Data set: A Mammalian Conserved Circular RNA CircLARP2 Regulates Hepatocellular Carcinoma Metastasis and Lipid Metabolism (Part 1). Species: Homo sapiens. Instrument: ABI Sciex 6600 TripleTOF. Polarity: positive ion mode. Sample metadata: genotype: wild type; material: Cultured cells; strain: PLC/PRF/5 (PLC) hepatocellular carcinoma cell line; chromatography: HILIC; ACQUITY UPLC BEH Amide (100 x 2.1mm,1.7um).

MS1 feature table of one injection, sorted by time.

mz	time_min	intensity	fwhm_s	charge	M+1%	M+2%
435.050	5.62	3.5e3	7	-	-	-
613.207	5.62	3.4e3	5	1	30	-
657.172	5.62	3.4e3	4	1	24	-
695.212	5.62	1.9e3	5	-	-	-
547.262	5.63	1.2e4	5	1	18	-
678.333	5.63	8.0e3	5	1	42	-
588.104	5.63	4.1e3	6	-	-	-
831.382	5.63	3.4e3	4	1	30	-
394.211	5.63	2.6e3	3	-	-	-
340.044	5.63	2.6e3	7	-	-	-
212.035	5.63	2.5e3	5	-	-	-
198.021	5.64	6.8e3	7	-	-	-
809.405	5.64	6.4e3	5	1	28	-
232.167	5.65	8.7e3	6	-	-	-
186.997	5.65	6.9e3	6	-	-	-
247.136	5.65	4.0e3	9	-	-	-
337.145	5.67	1.0e4	4	-	-	-
186.993	5.67	9.1e3	4	-	-	-
158.117	5.67	6.8e3	5	-	-	-
315.163	5.67	5.5e3	3	-	-	-
144.045	5.67	3.8e3	6	-	-	-
282.003	5.67	3.6e3	7	-	-	-
85.909	5.67	2.9e3	143	-	-	-
125.021	5.68	1.5e4	6	1	7	-
128.953	5.68	1.3e4	4	-	-	-
162.026	5.68	4.0e3	4	-	-	-
144.925	5.68	2.3e3	5	-	-	-
122.034	5.68	2.0e3	6	-	-	-
275.057	5.69	2.1e3	4	-	-	-
98.975	5.69	1.8e3	5	-	-	-
120.101	5.70	5.4e3	8	-	-	-
140.044	5.70	5.4e3	6	-	-	-
303.061	5.70	5.4e3	4	-	-	-
317.076	5.70	4.8e3	3	-	-	-
458.114	5.70	3.9e3	4	-	-	-
140.995	5.70	3.7e3	5	-	-	-
101.034	5.70	3.3e3	5	-	-	-
266.110	5.70	3.0e3	11	-	-	-
327.051	5.71	6.7e3	4	-	-	-
203.138	5.71	5.7e3	8	-	-	-
444.101	5.71	5.6e3	3	-	-	-
387.068	5.71	3.9e3	4	-	-	-
361.170	5.71	3.6e3	5	-	-	-
552.071	5.71	3.4e3	4	-	-	-
60.081	5.71	3.2e3	5	-	-	-
528.109	5.71	2.5e3	8	-	-	-
81.911	5.71	2.1e3	8	-	-	-
343.026	5.71	1.9e3	6	-	-	-
263.071	5.72	1.2e4	5	1	8	-
102.090	5.72	1.1e4	6	-	-	-
120.004	5.72	9.0e3	7	-	-	-
468.087	5.72	5.1e3	6	1	18	-
486.234	5.72	5.1e3	3	-	-	-
255.094	5.72	1.8e3	11	-	-	-
161.615	5.73	1.4e4	5	-	-	-
120.002	5.73	8.6e3	6	-	-	-
609.128	5.73	4.0e3	3	1	22	-
299.056	5.73	2.5e3	3	-	-	-
162.614	5.73	2.3e3	4	-	-	-
603.120	5.73	2.3e3	10	1	56	-
569.609	5.73	2.1e3	3	-	-	-
338.339	5.73	2.0e3	25	-	-	-
170.117	5.74	1.1e4	4	-	-	-
728.186	5.74	1.1e4	6	1	29	-
574.124	5.74	4.9e3	4	-	-	-
466.166	5.74	4.9e3	5	-	-	-
396.126	5.74	4.3e3	5	-	-	-
204.125	5.74	3.8e3	3	-	-	-
85.027	5.74	3.4e3	6	-	-	-
669.152	5.74	3.4e3	7	-	-	-
279.046	5.74	3.2e3	4	-	-	-
869.232	5.74	2.6e3	6	1	31	-
744.163	5.74	2.4e3	4	-	-	-
497.190	5.74	2.0e3	6	-	-	-
121.068	5.75	1.0e4	12	-	-	-
180.002	5.75	7.8e3	18	-	-	-
295.099	5.75	5.8e3	5	-	-	-
462.082	5.75	5.4e3	13	1	28	-
869.220	5.75	3.7e3	7	1	22	-
528.118	5.75	2.3e3	7	-	-	-
834.152	5.75	2.1e3	5	-	-	-
782.157	5.75	2.0e3	2	-	-	-
334.138	5.76	1.4e4	5	-	-	-
142.047	5.76	1.2e4	14	-	-	-
399.140	5.76	7.5e3	5	-	-	-
321.043	5.76	7.0e3	13	-	-	-
355.153	5.76	4.0e3	31	-	-	-
619.130	5.76	3.0e3	4	-	-	-
268.102	5.76	2.9e3	3	-	-	-
641.121	5.76	2.5e3	3	-	-	-
440.093	5.76	2.3e3	12	-	-	-
378.100	5.76	1.9e3	5	-	-	-
317.109	5.77	6.9e3	5	-	-	-
597.154	5.77	6.7e3	5	-	-	-
84.043	5.77	6.3e3	14	-	-	-
356.120	5.77	5.4e3	5	-	-	-
476.131	5.77	4.8e3	5	1	23	-
330.139	5.77	4.6e3	5	-	-	-
355.121	5.77	3.7e3	3	-	-	-
165.032	5.77	3.6e3	9	-	-	-
